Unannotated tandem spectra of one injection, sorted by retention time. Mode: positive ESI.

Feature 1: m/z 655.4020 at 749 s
[87.0467,961] [117.0956,867] [164.1611,565] [244.1659,547] [328.1745,999] [441.1631,547] [492.0629,716] [536.3074,641] [572.3831,999] [612.9178,773] [613.4045,697] [613.9172,584] [638.4907,547] [645.5963,622]

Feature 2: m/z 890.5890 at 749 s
[157.8938,38] [175.1402,32] [198.1100,28] [233.1697,24] [313.2291,51] [519.4240,37] [587.0402,22] [595.0784,22] [726.4649,38] [740.1981,23] [823.9754,31] [871.5029,32] [882.8624,29] [890.5798,999]

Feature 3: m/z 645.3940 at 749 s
[114.0698,224] [133.0900,236] [197.0141,272] [267.1235,224] [271.8937,236] [297.2975,248] [503.6795,254] [585.2537,224] [601.4147,248] [605.4213,321] [611.4013,999] [612.4022,716] [612.4265,349] [612.9259,933]

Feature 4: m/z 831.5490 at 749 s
[99.0850,38] [117.0917,42] [149.0303,82] [221.0950,45] [281.0457,98] [355.0707,177] [356.0606,48] [356.0764,37] [429.0864,57] [430.1062,43] [493.1575,39] [765.3956,42] [812.1809,40] [831.5574,999]

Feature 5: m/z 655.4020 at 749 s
[88.0754,310] [193.1293,505] [270.9846,873] [325.0703,379] [474.2754,517] [481.3355,551] [482.4233,356] [593.4016,390] [610.5781,321] [612.9531,620] [613.4135,999] [626.8350,643] [627.4028,562] [639.4391,379]

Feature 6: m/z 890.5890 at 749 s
[159.1137,20] [268.7209,25] [557.5873,28] [587.8101,26] [601.6172,29] [636.3539,25] [649.6146,26] [667.4395,27] [687.7891,24] [720.5572,42] [733.4852,27] [850.9589,22] [882.4801,57] [890.5869,999]

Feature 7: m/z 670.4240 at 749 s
[59.0495,633] [72.0830,699] [117.0900,999] [175.1274,783] [197.1228,633] [227.1323,816] [231.1159,849] [233.1704,693] [255.2283,649] [285.2835,866] [489.8382,866] [611.2762,816] [612.3663,716] [661.8044,949]

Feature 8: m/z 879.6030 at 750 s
[281.1864,18] [301.1849,22] [313.1001,22] [345.2417,23] [410.0410,17] [538.3393,25] [577.5411,22] [684.3975,35] [700.7698,27] [824.4672,19] [838.4628,21] [855.1649,22] [863.4943,18] [879.6019,999]

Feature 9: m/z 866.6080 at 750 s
[177.1168,108] [302.2060,90] [309.1891,96] [346.7313,127] [361.2281,87] [474.8751,99] [551.3351,99] [635.4317,93] [669.2726,108] [686.4374,124] [754.4865,112] [776.5009,102] [857.5910,155] [866.5996,999]

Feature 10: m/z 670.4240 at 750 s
[69.0758,375] [99.1226,432] [117.0907,999] [117.0977,556] [133.0871,591] [147.1087,420] [227.2332,409] [299.2991,375] [357.1562,432] [465.8321,647] [501.8426,386] [505.2172,977] [635.4506,477] [666.0934,443]

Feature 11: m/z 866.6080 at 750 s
[121.1069,340] [157.1323,381] [175.1268,412] [206.1410,268] [291.2243,288] [317.2245,587] [348.2116,268] [389.2133,268] [429.3675,999] [493.3259,288] [555.2704,278] [566.3669,371] [759.0334,268] [768.5095,278]

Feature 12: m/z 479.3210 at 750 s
[134.1003,289] [135.0891,321] [156.0554,994] [157.0602,548] [183.0902,224] [207.0684,404] [208.1986,173] [224.9561,224] [318.1542,307] [318.1654,463] [319.1616,442] [367.1261,173] [367.1436,314] [436.2480,999]

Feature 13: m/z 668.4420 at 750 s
[101.0575,999] [133.0858,293] [157.0874,278] [159.1048,336] [311.3037,283] [350.0526,219] [505.3529,366] [519.9114,344] [576.2939,336] [586.9736,388] [617.7831,263] [623.0798,293] [639.3610,366] [668.4335,312]

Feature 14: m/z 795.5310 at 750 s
[359.2687,19] [407.3354,24] [441.3111,21] [466.1187,16] [519.4355,15] [563.4381,14] [614.5544,16] [620.4564,14] [654.9622,16] [712.9493,23] [716.4225,36] [735.3731,16] [737.0012,26] [795.5417,999]

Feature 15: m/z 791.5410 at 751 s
[157.1053,8] [233.1801,13] [300.2417,9] [561.6714,10] [562.6086,17] [575.3881,8] [589.9127,12] [602.7025,9] [615.9096,13] [661.0831,9] [734.2086,11] [763.3210,13] [768.8318,9] [791.5487,999]

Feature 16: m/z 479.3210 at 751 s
[156.0615,999] [174.0201,219] [207.0354,263] [224.9484,587] [224.9600,222] [239.1535,263] [255.0779,230] [305.2482,181] [318.1613,485] [319.1606,553] [319.1826,597] [367.1403,743] [436.2587,246] [436.2715,235]

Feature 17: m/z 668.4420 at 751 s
[101.0612,629] [109.0657,337] [180.1020,151] [193.0723,362] [222.1515,151] [233.1733,201] [275.1806,156] [584.3284,166] [615.2898,156] [627.3566,196] [635.7370,151] [650.3926,181] [666.3218,186] [668.4475,999]

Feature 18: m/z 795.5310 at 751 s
[59.0534,513] [133.0908,621] [149.0305,621] [323.1587,405] [536.2867,526] [590.3931,999] [681.5501,459] [708.4229,715] [714.4546,445] [757.3848,513] [762.8102,459] [764.5057,783] [766.0106,661] [774.4833,864]

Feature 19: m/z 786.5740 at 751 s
[89.0637,53] [133.0823,51] [177.1114,74] [245.9625,45] [252.1561,47] [311.2948,999] [312.2972,260] [402.0653,42] [477.1751,43] [521.0156,99] [663.4498,55] [668.5331,45] [727.9594,79] [769.5724,113]

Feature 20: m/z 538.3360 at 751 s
[85.1096,333] [177.0634,520] [236.1604,301] [283.1681,268] [300.9866,260] [307.0134,235] [377.0435,268] [379.3433,309] [403.3472,268] [497.2817,284] [501.4298,244] [509.9931,999] [516.5969,252] [533.2770,268]

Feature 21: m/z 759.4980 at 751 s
[103.0774,406] [117.0883,409] [184.0804,999] [258.1768,674] [260.1505,638] [288.1981,566] [317.2221,879] [378.0622,397] [385.0679,433] [420.0111,373] [460.1944,469] [490.8203,397] [537.8623,482] [608.2022,662]

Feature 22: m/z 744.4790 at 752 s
[103.0735,40] [117.0938,35] [134.0887,35] [145.1252,35] [191.1316,51] [195.0047,63] [313.2957,37] [445.4209,40] [481.3479,35] [516.3541,33] [545.0214,41] [664.4844,34] [707.4980,34] [744.4872,999]

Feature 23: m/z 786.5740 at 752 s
[133.0899,176] [194.1375,235] [311.2960,999] [311.3116,210] [312.2932,119] [312.3103,180] [413.1278,119] [667.1929,161] [672.4548,101] [681.5181,121] [703.9390,220] [734.3993,99] [769.5664,165] [786.5782,228]

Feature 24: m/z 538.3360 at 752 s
[239.2438,187] [240.1783,125] [410.1378,262] [417.2792,225] [420.4512,158] [422.6666,246] [438.3575,150] [471.2415,121] [479.1375,171] [498.2692,142] [499.3256,129] [502.5092,154] [503.3657,121] [538.3391,999]

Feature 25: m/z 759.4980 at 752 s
[159.1382,371] [184.0870,460] [221.1289,326] [231.0979,314] [350.1955,516] [404.2905,371] [551.5195,348] [555.3699,337] [596.2249,382] [605.3758,359] [609.2767,314] [635.4155,999] [637.9990,359] [714.4602,404]

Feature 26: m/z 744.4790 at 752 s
[99.0912,42] [147.1091,35] [175.1353,47] [233.1732,31] [312.2972,34] [360.2395,37] [503.8102,33] [573.4967,37] [590.3755,31] [644.4895,49] [685.1592,51] [710.9260,32] [728.5508,32] [744.4821,999]

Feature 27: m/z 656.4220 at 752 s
[117.0905,551] [147.0544,999] [175.1400,775] [327.1619,537] [375.2106,760] [393.2621,596] [428.1812,596] [516.3532,790] [561.3403,492] [582.3881,954] [616.9711,686] [623.5941,492] [639.3234,507] [641.7304,522]

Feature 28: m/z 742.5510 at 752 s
[133.0865,222] [153.0530,54] [189.1528,63] [311.2969,999] [312.2961,184] [312.3152,65] [450.8033,55] [537.7310,119] [569.2287,82] [573.8113,48] [663.4595,82] [669.4564,73] [715.4502,65] [725.5551,77]

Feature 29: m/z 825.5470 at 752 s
[149.0699,19] [248.1865,32] [385.2499,23] [393.6894,16] [416.2069,19] [505.3550,16] [512.4252,24] [557.3302,19] [606.0779,19] [608.3589,16] [616.0895,17] [626.6093,17] [726.5846,17] [825.5381,999]

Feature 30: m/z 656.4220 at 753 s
[62.9831,411] [101.0592,644] [117.0572,344] [163.1197,344] [203.1024,377] [300.2754,366] [312.3062,588] [315.3121,533] [327.0504,455] [333.2204,355] [354.3095,455] [443.3123,377] [477.1717,999] [573.3879,588]

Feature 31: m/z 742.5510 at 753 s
[87.0878,128] [133.0903,88] [133.0965,144] [171.1373,206] [191.1326,122] [311.2970,999] [312.2957,164] [602.4709,84] [706.5737,86] [710.8515,86] [712.7829,114] [714.4379,86] [726.5636,159] [728.5630,84]

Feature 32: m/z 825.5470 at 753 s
[83.0818,17] [83.0882,18] [89.0611,13] [131.0708,12] [140.0678,18] [238.1329,28] [415.3521,13] [441.1007,17] [465.9820,20] [586.3162,26] [587.3862,16] [606.0496,16] [658.8187,14] [825.5456,999]

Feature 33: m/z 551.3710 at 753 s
[238.1845,999]

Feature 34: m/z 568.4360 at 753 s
[138.0935,999] [156.0977,80] [156.1053,182] [238.1820,899] [239.1864,125] [256.1919,111] [312.2202,159] [313.2237,121] [313.2647,99] [313.2771,199] [550.4429,99] [550.4573,115] [550.4711,115] [551.4571,162]

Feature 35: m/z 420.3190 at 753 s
[86.0636,478] [133.0843,366] [136.0234,788] [136.1165,366] [171.1390,619] [220.1785,605] [237.2239,338] [249.0743,352] [258.8965,338] [269.0616,394] [271.2502,971] [307.2375,549] [379.3018,999] [380.3028,450]

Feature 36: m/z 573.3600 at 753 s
[103.0819,403] [133.1033,317] [230.0140,307] [233.0734,576] [253.2072,422] [265.1703,298] [277.1351,375] [289.1043,999] [447.4167,375] [516.8443,442] [521.7072,298] [537.3680,355] [557.3718,346] [564.8571,672]

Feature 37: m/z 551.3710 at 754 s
[550.6295,51] [551.3337,8] [551.3930,999] [551.6321,266]

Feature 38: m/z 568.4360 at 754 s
[138.0905,559] [139.0758,60] [139.1020,70] [149.0313,67] [156.1015,155] [238.1792,999] [239.1758,90] [256.1834,96] [312.2143,83] [312.2281,151] [313.2756,97] [314.2959,62] [454.0897,89] [550.4496,392]

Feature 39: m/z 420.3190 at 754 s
[57.0722,531] [136.1124,375] [149.0213,437] [165.1595,390] [191.0725,515] [220.1690,390] [225.0703,343] [247.1024,328] [333.3028,453] [335.1589,999] [339.1754,406] [378.2828,406] [392.2103,406] [403.2527,375]

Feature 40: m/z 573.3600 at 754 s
[191.1374,52] [196.8004,62] [197.0795,61] [274.0999,56] [289.0919,50] [289.1079,90] [369.3204,46] [458.5537,46] [512.4096,46] [517.3004,91] [527.2930,61] [555.3500,50] [555.4629,47] [573.3665,999]

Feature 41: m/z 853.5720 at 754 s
[117.0914,22] [461.1427,16] [474.7846,20] [552.6574,24] [742.4749,19] [756.6072,17] [776.5557,16] [786.4719,16] [796.3801,17] [822.4110,25] [824.5463,18] [826.8433,18] [839.2009,16] [853.5782,999]

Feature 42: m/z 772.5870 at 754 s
[221.0936,508] [235.1570,736] [483.1816,596] [483.3633,754] [525.1427,999] [535.1178,508] [573.3781,719] [629.6432,648] [648.1531,684] [688.3959,508] [692.4849,508] [731.4312,508] [752.8284,666] [761.4288,614]

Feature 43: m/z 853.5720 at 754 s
[136.0847,56] [267.2388,41] [511.4042,29] [524.2067,65] [629.6908,46] [669.4803,28] [695.4000,23] [715.4639,40] [817.2490,24] [831.8637,24] [832.0073,74] [836.2701,25] [840.0076,44] [853.5667,999]

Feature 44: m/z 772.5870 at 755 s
[83.0007,605] [89.0608,577] [117.0864,605] [147.0978,535] [205.1440,774] [257.2527,802] [259.0225,507] [271.2615,577] [277.1490,549] [511.4113,690] [612.4191,718] [680.4434,732] [732.0103,999] [772.5956,982]

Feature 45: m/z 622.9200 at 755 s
[101.0578,402] [101.1069,980] [142.9405,323] [144.0857,872] [259.0914,313] [263.8494,362] [281.2508,313] [287.1965,999] [310.2556,431] [492.3334,774] [503.3311,509] [544.1750,686] [605.3219,588] [616.7988,578]

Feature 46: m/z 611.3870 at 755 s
[311.2977,860] [312.2997,860] [313.3336,999]

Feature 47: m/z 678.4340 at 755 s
[115.0786,423] [175.1302,512] [266.2556,423] [372.1426,666] [385.1565,999] [455.9079,461] [623.9068,666] [635.4452,628] [637.0795,845] [640.4158,717] [641.4394,717] [642.4381,730] [649.8878,551] [661.4586,423]

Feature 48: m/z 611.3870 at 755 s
[311.3013,999]

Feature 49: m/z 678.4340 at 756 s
[98.9900,328] [233.1748,346] [242.1720,574] [319.1755,355] [321.2217,319] [399.2430,456] [405.2363,328] [503.2356,355] [515.2894,365] [537.4979,437] [562.2234,757] [596.9555,474] [641.9272,993] [642.4418,999]

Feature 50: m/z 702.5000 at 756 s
[71.0430,524] [89.0691,561] [211.2223,463] [273.1025,426] [411.2375,536] [411.2545,500] [411.2706,451] [421.3495,475] [429.2577,980] [637.8996,658] [658.4220,426] [667.4691,999] [680.4224,487] [702.5084,685]

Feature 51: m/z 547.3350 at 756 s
[87.0801,524] [120.0649,524] [136.0645,491] [201.0393,540] [234.9993,508] [269.0356,442] [273.1938,999] [319.2766,557] [393.3633,622] [468.3529,769] [494.4355,508] [507.3450,459] [528.3502,475] [529.5132,459]

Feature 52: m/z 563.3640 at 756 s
[157.1331,111] [352.8279,111] [363.2500,134] [386.3159,123] [433.1740,115] [438.2115,166] [439.8005,170] [440.8285,166] [441.8010,999] [445.3999,269] [451.1009,131] [480.3340,463] [483.9742,178] [518.3580,111]

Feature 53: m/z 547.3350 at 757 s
[81.0338,468] [187.1489,257] [221.1646,203] [231.0494,273] [243.0386,218] [279.1512,234] [361.3462,570] [385.2242,195] [415.3584,226] [434.3789,257] [501.4949,999] [512.2943,257] [530.4398,359] [537.5884,234]

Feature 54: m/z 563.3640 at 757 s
[183.0844,830] [200.1484,728] [223.0967,440] [252.1919,491] [297.1038,644] [337.6982,474] [355.9392,457] [369.2026,762] [429.2693,457] [431.7753,508] [436.5135,508] [441.8230,999] [495.2812,474] [523.3940,576]

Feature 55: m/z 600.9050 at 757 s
[101.0582,689] [133.0808,489] [133.0895,459] [159.1091,350] [213.1714,390] [230.1524,370] [274.0746,340] [280.0332,380] [383.8302,400] [536.3995,550] [565.4015,320] [571.8802,999] [584.3733,459] [588.0532,440]

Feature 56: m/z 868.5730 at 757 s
[162.1068,52] [175.1468,35] [269.1062,31] [438.2800,42] [521.3432,45] [573.2955,33] [609.2333,41] [615.2190,32] [620.5092,37] [652.8531,50] [764.3201,38] [784.0524,38] [786.0548,42] [868.5717,999]

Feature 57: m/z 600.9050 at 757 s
[101.0666,901] [101.0978,588] [129.0568,627] [133.0843,823] [179.1256,666] [186.1255,646] [209.0902,588] [276.2012,764] [324.2316,588] [519.5336,627] [530.2811,607] [544.0317,764] [585.4168,568] [598.2188,999]

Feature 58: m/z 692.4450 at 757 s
[117.0940,386] [221.1491,286] [283.1577,360] [353.2607,291] [551.4907,377] [551.5139,468] [634.1417,333] [634.1599,450] [635.5178,400] [636.1649,263] [657.8950,337] [663.4537,514] [670.0933,537] [692.4408,999]

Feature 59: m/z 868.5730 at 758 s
[404.9200,27] [481.5533,27] [511.8112,25] [540.3989,25] [545.9433,33] [590.4766,29] [635.4184,50] [688.5064,33] [693.2769,25] [777.5554,29] [804.0239,27] [809.7956,39] [864.9973,32] [868.5716,999]

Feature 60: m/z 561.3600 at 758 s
[182.8879,528] [243.0877,371] [248.9690,514] [283.9384,542] [369.2672,400] [429.8928,414] [439.8175,400] [443.3481,999] [454.2722,471] [499.4226,385] [505.3138,428] [520.2571,871] [543.0121,585] [557.1412,571]

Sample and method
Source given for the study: cover crops
Preparation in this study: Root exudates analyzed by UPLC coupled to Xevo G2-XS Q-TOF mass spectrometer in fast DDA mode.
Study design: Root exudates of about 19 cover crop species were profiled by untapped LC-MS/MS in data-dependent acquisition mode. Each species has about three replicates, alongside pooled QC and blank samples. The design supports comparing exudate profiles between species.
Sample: material: root exudate
Title: CoverCrop RootExudates LCMS/MS DDA
Repository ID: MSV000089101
